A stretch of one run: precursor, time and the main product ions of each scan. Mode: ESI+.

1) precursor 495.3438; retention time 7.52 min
strong (>30%): 495.339
medium (5-30%): 100.026 121.106 176.143 187.973 190.932 200.140 205.113 265.191 275.109 277.020 321.255 381.193 441.199 441.224 477.450 492.417 493.440

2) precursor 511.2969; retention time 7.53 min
strong (>30%): 275.114 511.293
medium (5-30%): 51.982 57.935 105.069 107.081 131.072 149.090 243.855 265.110 283.250 309.192 351.233 435.255 481.316 495.328 508.360 509.372

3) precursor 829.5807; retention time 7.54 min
strong (>30%): 754.491 755.494 756.506
medium (5-30%): 163.104 243.134 244.150 519.258 687.401 687.441 715.434 717.449 718.463 726.482 757.516 774.524 811.554 812.547 829.587

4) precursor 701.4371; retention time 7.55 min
strong (>30%): 350.338 400.799 414.295 453.293 511.407 562.342 586.815 615.329 645.376 668.445 699.401 699.476 701.432
medium (5-30%): 283.253 568.679 620.058 659.271 660.509

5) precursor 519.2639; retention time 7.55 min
strong (>30%): 519.258
medium (5-30%): 146.104 149.940 206.157 261.139 309.129 313.084 331.227 340.297 343.162 402.239 449.259 477.287 479.256 481.337 516.415 517.316 517.443

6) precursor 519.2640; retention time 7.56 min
strong (>30%): 519.259
medium (5-30%): 46.018 263.140 479.271 517.364
weak (<5%): 150.118 180.997 245.040 251.130 265.126 286.269 325.339 327.957 347.201 419.211 442.292 458.776 501.749

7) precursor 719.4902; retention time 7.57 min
strong (>30%): 479.275 519.257 719.491
medium (5-30%): 122.098 186.090 189.017 214.254 245.087 261.155 298.184 428.913 439.213 497.271 498.280 541.281 626.423 656.352 716.161

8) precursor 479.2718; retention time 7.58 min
strong (>30%): 479.266
medium (5-30%): 251.046 252.047 307.107 308.112
weak (<5%): 130.112 135.115 149.131 176.037 201.116 229.053 265.180 309.116 320.196 322.055 327.060 364.170 453.017

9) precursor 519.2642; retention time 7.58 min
strong (>30%): 479.266 519.261
medium (5-30%): 401.229 480.270
weak (<5%): 95.082 144.081 180.929 182.090 208.214 251.044 251.149 274.703 289.101 345.162 346.204 347.219 361.399 401.265

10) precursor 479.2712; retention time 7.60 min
strong (>30%): 251.047 252.049 308.115 479.267
medium (5-30%): 110.934 147.116 153.072 165.164 177.917 207.033 233.198 252.097 307.116 309.117 363.162 364.176 365.181 389.806

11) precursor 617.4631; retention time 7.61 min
strong (>30%): 617.463
medium (5-30%): 129.987 148.112 175.138 213.169 265.282 333.248 364.029 377.240 394.259 408.208 479.152 483.208 497.259 497.290 498.153 520.258 529.848

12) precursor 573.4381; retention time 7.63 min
strong (>30%): 573.430
medium (5-30%): 141.167 145.991 175.077 194.088 260.130 287.277 297.198 381.264 391.211 458.281 487.435 497.261 531.637 533.407 571.387 571.545 571.731

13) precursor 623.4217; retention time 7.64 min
strong (>30%): 126.035 500.275 535.232 591.119 621.413
medium (5-30%): 172.109 177.119 230.105 274.116 276.110 311.306 385.242 452.738 553.293 579.450 582.858 608.441 621.295

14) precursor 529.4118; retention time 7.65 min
strong (>30%): 529.405
medium (5-30%): 119.119 129.987 145.088 203.176 252.872 275.902 333.869 347.909 392.341 400.385 434.217 443.324 487.329 491.366 510.350 526.454 527.401

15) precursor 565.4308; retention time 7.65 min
strong (>30%): 310.300 526.308 563.371
medium (5-30%): 122.091 133.087 203.173 231.212 239.147 266.112 275.126 282.281 283.300 352.928 368.344 407.224 525.307 538.376 562.516

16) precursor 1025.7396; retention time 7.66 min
strong (>30%): 1025.732
medium (5-30%): 95.932 197.970 267.113 359.883 366.140 467.087 481.307 486.407 497.274 501.315 526.281 538.413 565.414 685.431 766.248 868.532 1022.735

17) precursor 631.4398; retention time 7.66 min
strong (>30%): 236.168 274.924 581.869 626.911 629.505 631.447
medium (5-30%): 185.892 199.151 214.123 225.036 309.276 318.262 356.083 383.042 423.668 438.303 585.429 628.901

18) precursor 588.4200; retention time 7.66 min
strong (>30%): 114.094 263.172 270.173 287.260 307.106 309.076 345.164 387.217 401.959 421.263 434.495 474.320 480.499 519.258 519.391 520.258 531.384 586.448

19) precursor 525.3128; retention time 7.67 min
strong (>30%): 229.163 269.182 275.114 276.113 525.316
medium (5-30%): 121.099 157.960 173.096 178.161 229.104 276.120 331.216 479.483 481.282 482.348 483.203 518.375 522.609

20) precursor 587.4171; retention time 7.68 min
strong (>30%): 519.252 587.412
medium (5-30%): 95.899 130.164 139.058 161.127 219.167 245.115 247.893 315.152 324.207 354.009 382.309 516.333 543.449 584.576 584.752 585.463

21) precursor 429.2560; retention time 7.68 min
strong (>30%): 293.124
medium (5-30%): 120.085 152.158 157.103 159.122 165.133 166.998 187.106 193.066 202.079 227.114 237.068 238.068 244.887 328.166 355.238 374.288 410.285

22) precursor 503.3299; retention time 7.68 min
strong (>30%): 105.068 109.101 132.997 148.115 152.895 156.079 161.120 203.184 215.143 235.050 236.070 291.119 347.173 348.175 403.225 421.235 460.392 501.347

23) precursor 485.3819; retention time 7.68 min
strong (>30%): 485.379
medium (5-30%): 98.106 119.086 135.106 137.945 141.169 146.101 165.067 172.119 189.921 218.793 253.109 259.078 280.129 352.057 412.291 413.185 470.417

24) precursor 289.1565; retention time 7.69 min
strong (>30%): 120.063 121.064 136.940 150.095 152.986 163.015 175.101 185.116 232.169 244.119 244.209 269.261 273.122
medium (5-30%): 188.110 204.068 224.020

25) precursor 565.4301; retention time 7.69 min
strong (>30%): 190.808 195.978 198.090 200.868 226.964 233.025 275.113 347.256 377.344 433.226 449.254 522.384 525.311 526.315 562.417 563.376 563.513 565.429

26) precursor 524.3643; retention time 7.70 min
strong (>30%): 524.358
medium (5-30%): 107.086 124.938 128.934 156.099 175.140 184.890 264.281 340.187 389.256 445.764 495.319 499.313 506.378 508.607 521.277
weak (<5%): 209.117 371.169

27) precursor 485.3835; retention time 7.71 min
strong (>30%): 177.090 452.284 483.342 483.420 485.380
medium (5-30%): 112.115 121.997 144.081 223.139 266.154 279.045 300.218 319.805 343.373 397.245 399.304 469.348 483.372

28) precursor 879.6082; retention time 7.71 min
strong (>30%): 133.982 157.068 200.950 213.151 214.111 214.150 215.126 217.106 265.165 283.253 327.035 364.755 519.254 601.861 685.442 744.467 793.488 863.109

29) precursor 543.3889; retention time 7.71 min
strong (>30%): 543.384
medium (5-30%): 101.056 101.880 161.133 171.110 187.147 227.006 275.188 336.204 354.354 412.167 481.892 485.367 521.334 540.308 540.396 540.552 541.453

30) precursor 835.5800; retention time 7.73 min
strong (>30%): 835.571
medium (5-30%): 171.102 503.436 519.275 701.288 720.979
weak (<5%): 158.967 175.119 324.208 337.278 375.244 551.301 612.400 633.161 641.769 676.285 685.425 692.210

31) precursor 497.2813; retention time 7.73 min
strong (>30%): 108.079 109.101 159.100 171.121 198.077 217.119 225.895 282.239 334.310 369.300 376.298 384.367 434.151 441.225 442.211 462.303 481.337 495.270

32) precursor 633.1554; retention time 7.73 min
strong (>30%): 631.401 633.154
medium (5-30%): 168.201 173.821 267.002 283.049 287.012 300.067 301.057 302.042 357.071 439.947 479.431 488.345 523.381 562.856 565.565 600.797

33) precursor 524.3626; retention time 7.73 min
strong (>30%): 50.930 115.109 226.155 229.110 265.116 274.153 276.809 308.171 369.269 372.044 445.273 447.287 457.927 479.318 481.333 485.438 509.155 521.239

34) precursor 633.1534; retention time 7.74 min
strong (>30%): 633.147
medium (5-30%): 148.076 223.063 225.044 226.039 268.035 271.982 282.045 283.043 285.007 287.004 301.068 344.011 356.072 357.065 445.991 631.397 631.426

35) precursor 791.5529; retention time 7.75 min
strong (>30%): 791.546
medium (5-30%): 507.266
weak (<5%): 129.992 133.073 161.127 285.811 507.299 519.239 544.466 600.036 602.403 619.503 685.430 707.241 753.356 764.107 789.496 789.581

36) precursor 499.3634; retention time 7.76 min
strong (>30%): 499.358
medium (5-30%): 111.884 123.121 135.115 149.139 158.090 158.963 159.118 241.099 365.314 387.389 397.316 440.343 441.206 497.272 497.330 497.378 497.409

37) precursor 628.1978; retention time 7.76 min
strong (>30%): 223.059 225.044 266.996 283.043 285.004 299.058 355.070
medium (5-30%): 140.873 151.025 178.007 182.128 205.170 281.049 282.049 301.077 356.076 359.029 501.286

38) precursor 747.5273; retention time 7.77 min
strong (>30%): 747.521
medium (5-30%): 745.513
weak (<5%): 83.109 133.092 134.997 238.901 250.167 311.292 319.175 360.091 419.245 531.435 578.341 583.714 611.828 663.407 703.377 744.614

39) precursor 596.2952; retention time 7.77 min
strong (>30%): 596.291
medium (5-30%): 309.121 442.215 497.277
weak (<5%): 100.028 119.082 123.048 170.114 184.889 189.064 205.184 378.176 441.205 473.336 487.435 509.343 553.444 564.661

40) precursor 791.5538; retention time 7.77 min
strong (>30%): 791.551
medium (5-30%): 128.140 216.149 218.099 275.185 311.306 328.094 360.661 368.142 409.097 457.795 458.818 495.283 567.621 596.279 608.370 749.494 776.985

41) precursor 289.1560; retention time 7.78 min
strong (>30%): 101.006 111.098 128.966 139.923 141.112 148.120 166.967 172.075 173.008 184.110 189.088 195.864 201.099 212.118 230.184 249.185 258.118 276.166

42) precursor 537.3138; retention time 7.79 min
strong (>30%): 537.309
weak (<5%): 98.103 129.989 158.959 186.174 213.131 283.816 307.797 330.094 393.860 394.275 442.225 470.064 495.305 495.364 496.227 535.391 535.445

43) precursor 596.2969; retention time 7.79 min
strong (>30%): 596.293
medium (5-30%): 123.001 151.114 226.952 232.293 276.127 283.266 325.669 356.053 397.225 424.739 441.179 481.254 497.272 498.292 551.342 579.782 580.520

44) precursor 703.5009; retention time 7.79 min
strong (>30%): 703.494
medium (5-30%): 701.482
weak (<5%): 122.100 129.983 226.964 303.052 311.293 324.743 375.272 393.217 541.683 561.799 604.383 623.954 643.302 648.446 701.426 701.789

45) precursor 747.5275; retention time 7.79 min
strong (>30%): 747.519
medium (5-30%): 115.074 136.998 149.939 175.119 233.189 265.171 312.288 367.806 471.256 517.438 598.258 685.446 686.451 711.396 744.017 744.547 745.842

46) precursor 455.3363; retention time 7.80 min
strong (>30%): 121.084 145.105 149.131 190.014 206.052 212.997 331.155 372.040 381.345 455.340
medium (5-30%): 130.087 138.992 189.184 197.013 208.029 315.255 357.030 407.782

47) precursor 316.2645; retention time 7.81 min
strong (>30%): 119.084 143.017 154.021 197.092 230.160 260.058 262.055 300.098 300.228
medium (5-30%): 95.086 115.015 141.022 146.073 157.870 214.035 261.886 286.091 301.232

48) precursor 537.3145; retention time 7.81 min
strong (>30%): 535.331 537.310
medium (5-30%): 133.103 156.035 206.040 226.946 233.925 251.005 266.999 270.036 327.086 337.790 339.167 381.272 439.217 493.385 497.297 535.391

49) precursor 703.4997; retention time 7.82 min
strong (>30%): 703.498
medium (5-30%): 117.088 226.958 233.183 281.057 336.814 345.257 398.992 405.306 529.281 547.298 551.310 595.355 607.381 618.389 700.114 700.964 701.088

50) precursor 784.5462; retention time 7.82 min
strong (>30%): 122.096
medium (5-30%): 65.884 73.948 79.066 123.096 124.088 226.955 329.155 383.126 496.273 551.328 553.317 602.955 609.399 663.446 743.398 781.013 781.514

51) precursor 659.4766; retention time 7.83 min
strong (>30%): 383.136 439.203 495.266 551.324 607.390 659.469
medium (5-30%): 147.121 275.136 327.076 328.083 345.342 440.214 482.990 552.323 563.230 605.681 607.529 608.376

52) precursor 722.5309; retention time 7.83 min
strong (>30%): 685.433 686.436
medium (5-30%): 149.954 321.887 383.128 397.283 401.772 426.907 439.192 486.583 496.267 551.319 552.331 594.132 595.972 607.387 608.393 687.986

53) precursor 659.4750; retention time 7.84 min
strong (>30%): 383.141 439.200 495.264 551.323 659.472
medium (5-30%): 307.108 327.078 328.078 384.137 496.269 552.331 607.388 608.396 656.933
weak (<5%): 142.045 251.056 382.119 647.418

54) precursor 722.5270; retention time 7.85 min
strong (>30%): 685.435
medium (5-30%): 439.202 440.200 495.265 551.333 551.339 607.381 685.509 686.434
weak (<5%): 383.145 384.151 496.264 608.393

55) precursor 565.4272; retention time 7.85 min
strong (>30%): 309.332 563.378
medium (5-30%): 101.060 122.109 179.098 184.886 240.967 289.159 312.300 329.169 349.396 370.169 387.362 389.355 413.416 458.767 501.571 502.075

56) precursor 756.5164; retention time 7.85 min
strong (>30%): 94.065 685.422 686.433 687.446 687.460
medium (5-30%): 117.157 122.094 173.121 239.095 329.841 424.255 425.276 448.235 503.306 578.427 608.405 688.433 713.974

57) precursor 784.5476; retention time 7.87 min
strong (>30%): 122.097
medium (5-30%): 107.071 123.095 124.088 495.264 496.265 551.323 607.388 685.446
weak (<5%): 125.090 383.143 440.212 552.340 663.454 781.520

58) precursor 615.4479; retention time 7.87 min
strong (>30%): 615.443
medium (5-30%): 183.121 230.117 235.102 240.957 329.236 331.178 346.882 447.304 503.605 517.438 536.461 570.166 612.421 612.897 613.344 613.546 613.843

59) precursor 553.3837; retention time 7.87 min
strong (>30%): 553.378
medium (5-30%): 397.157 530.261 550.620 551.632
weak (<5%): 100.078 153.090 166.025 184.894 191.028 215.085 215.173 247.135 272.258 298.331 446.294 536.867 551.351

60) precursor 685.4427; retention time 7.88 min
strong (>30%): 685.435

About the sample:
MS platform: maXis
Study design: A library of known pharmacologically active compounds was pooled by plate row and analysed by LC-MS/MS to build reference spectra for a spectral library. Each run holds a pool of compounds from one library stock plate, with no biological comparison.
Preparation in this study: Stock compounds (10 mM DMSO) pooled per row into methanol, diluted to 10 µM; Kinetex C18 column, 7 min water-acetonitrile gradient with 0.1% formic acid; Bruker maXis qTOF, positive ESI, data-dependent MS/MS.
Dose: 10 µM
Extract: methanol
Run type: standard
Project: NIH Pharmacologically Active Library
Repository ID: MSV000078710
